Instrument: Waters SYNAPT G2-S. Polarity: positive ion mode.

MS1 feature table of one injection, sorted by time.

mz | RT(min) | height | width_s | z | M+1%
803.256 | 0.38 | 6.7e2 | 20 | - | -
283.174 | 0.38 | 4.9e2 | 48 | - | -
335.121 | 0.44 | 4.2e2 | 45 | - | -
241.270 | 0.44 | 4.2e2 | 20 | - | -
693.170 | 0.44 | 3.9e2 | 28 | - | -
284.025 | 0.44 | 3.8e2 | 40 | - | -
441.299 | 0.44 | 3.4e2 | 28 | - | -
120.983 | 0.44 | 3.0e2 | 43 | - | -
206.117 | 0.52 | 5.0e2 | 45 | - | -
230.150 | 0.52 | 4.0e2 | 45 | - | -
423.241 | 0.52 | 3.9e2 | 40 | - | -
808.732 | 0.52 | 3.4e2 | 40 | - | -
268.978 | 0.52 | 3.2e2 | 48 | - | -
177.128 | 0.52 | 3.2e2 | 20 | - | -
429.299 | 0.52 | 2.0e2 | 43 | - | -
195.187 | 0.57 | 8.2e2 | 23 | - | -
487.501 | 0.57 | 6.6e2 | 41 | - | -
283.046 | 0.57 | 4.7e2 | 35 | - | -
246.125 | 0.57 | 4.4e2 | 36 | - | -
237.077 | 0.57 | 4.0e2 | 40 | - | -
194.117 | 0.57 | 3.6e2 | 28 | - | -
468.388 | 0.57 | 3.5e2 | 36 | - | -
825.774 | 0.57 | 3.2e2 | 15 | - | -
252.168 | 0.57 | 3.0e2 | 33 | - | -
520.332 | 0.63 | 3.4e2 | 20 | - | -
154.123 | 0.63 | 2.7e2 | 43 | - | -
193.169 | 0.63 | 2.2e2 | 48 | - | -
763.224 | 0.71 | 4.7e2 | 28 | - | -
341.350 | 0.71 | 4.5e2 | 48 | - | -
848.757 | 0.71 | 3.4e2 | 33 | - | -
324.327 | 0.71 | 2.8e2 | 32 | - | -
523.301 | 0.71 | 2.8e2 | 40 | - | -
365.134 | 0.71 | 2.6e2 | 25 | - | -
291.996 | 0.71 | 2.4e2 | 25 | - | -
221.118 | 0.71 | 1.8e2 | 33 | - | -
149.044 | 0.77 | 2.7e2 | 43 | - | -
101.060 | 0.77 | 2.4e2 | 36 | - | -
512.409 | 0.85 | 3.0e2 | 33 | - | -
274.170 | 0.85 | 2.9e2 | 28 | - | -
822.739 | 0.85 | 2.6e2 | 28 | - | -
324.984 | 0.91 | 3.9e2 | 32 | - | -
175.133 | 0.91 | 3.6e2 | 20 | - | -
415.253 | 0.91 | 3.2e2 | 23 | - | -
621.392 | 0.91 | 3.0e2 | 36 | - | -
282.993 | 0.91 | 2.6e2 | 28 | - | -
241.237 | 0.99 | 2.9e2 | 25 | - | -
103.076 | 0.99 | 2.6e2 | 28 | - | -
199.179 | 1.04 | 5.8e2 | 32 | - | -
497.235 | 1.04 | 4.2e2 | 48 | - | -
483.218 | 1.04 | 2.5e2 | 15 | - | -
357.012 | 1.33 | 1.1e3 | 46 | - | -
227.181 | 1.39 | 1.2e3 | 29 | - | -
699.372 | 1.97 | 1.1e3 | 17 | - | -
450.265 | 1.97 | 9.6e2 | 21 | - | -
415.210 | 1.97 | 8.5e2 | 25 | - | -
126.022 | 2.03 | 9.8e2 | 70 | - | -
119.086 | 2.03 | 9.8e2 | 58 | - | -
445.226 | 2.03 | 8.2e2 | 21 | - | -
335.278 | 2.03 | 8.1e2 | 21 | - | -
288.290 | 2.03 | 8.1e2 | 25 | - | -
160.902 | 2.03 | 6.8e2 | 45 | - | -
772.561 | 2.09 | 1.2e3 | 29 | - | -
195.156 | 2.09 | 7.6e2 | 164 | - | -
836.596 | 2.17 | 1.2e3 | 50 | - | -
823.531 | 2.17 | 1.0e3 | 45 | - | -
176.875 | 2.17 | 8.0e2 | 104 | - | -
219.186 | 2.17 | 6.3e2 | 161 | - | -
125.071 | 2.17 | 5.8e2 | 54 | - | -
723.513 | 2.23 | 1.0e3 | 45 | - | -
548.330 | 2.23 | 1.0e3 | 37 | - | -
813.612 | 2.23 | 9.5e2 | 33 | - | -
819.581 | 2.23 | 9.0e2 | 45 | - | -
775.561 | 2.23 | 8.2e2 | 24 | - | -
812.506 | 2.23 | 8.0e2 | 37 | - | -
717.521 | 2.23 | 5.8e2 | 24 | - | -
444.383 | 2.23 | 5.4e2 | 21 | - | -
818.565 | 2.31 | 1.1e3 | 24 | - | -
103.956 | 2.31 | 9.6e2 | 116 | - | -
538.162 | 2.31 | 9.6e2 | 87 | - | -
799.521 | 2.31 | 9.5e2 | 33 | - | -
551.629 | 2.31 | 8.2e2 | 172 | - | -
357.011 | 2.31 | 8.2e2 | 45 | - | -
727.224 | 2.37 | 1.0e3 | 36 | - | -
650.435 | 2.37 | 1.0e3 | 29 | - | -
308.186 | 2.37 | 9.8e2 | 33 | - | -
840.553 | 2.37 | 8.9e2 | 46 | - | -
543.259 | 2.37 | 8.6e2 | 42 | - | -
266.999 | 2.37 | 7.3e2 | 217 | - | -
778.492 | 2.37 | 6.9e2 | 37 | - | -
660.418 | 2.37 | 6.6e2 | 21 | - | -
112.896 | 2.37 | 6.3e2 | 78 | - | -
824.540 | 2.45 | 1.0e3 | 53 | - | -
826.551 | 2.45 | 8.8e2 | 42 | - | -
500.299 | 2.45 | 8.5e2 | 71 | - | -
621.396 | 2.45 | 8.4e2 | 58 | - | -
369.383 | 2.45 | 7.3e2 | 61 | - | -
813.681 | 2.45 | 6.9e2 | 61 | - | -
326.965 | 2.45 | 6.6e2 | 33 | - | -
812.544 | 2.45 | 6.6e2 | 66 | - | -
620.391 | 2.51 | 1.0e3 | 34 | - | -
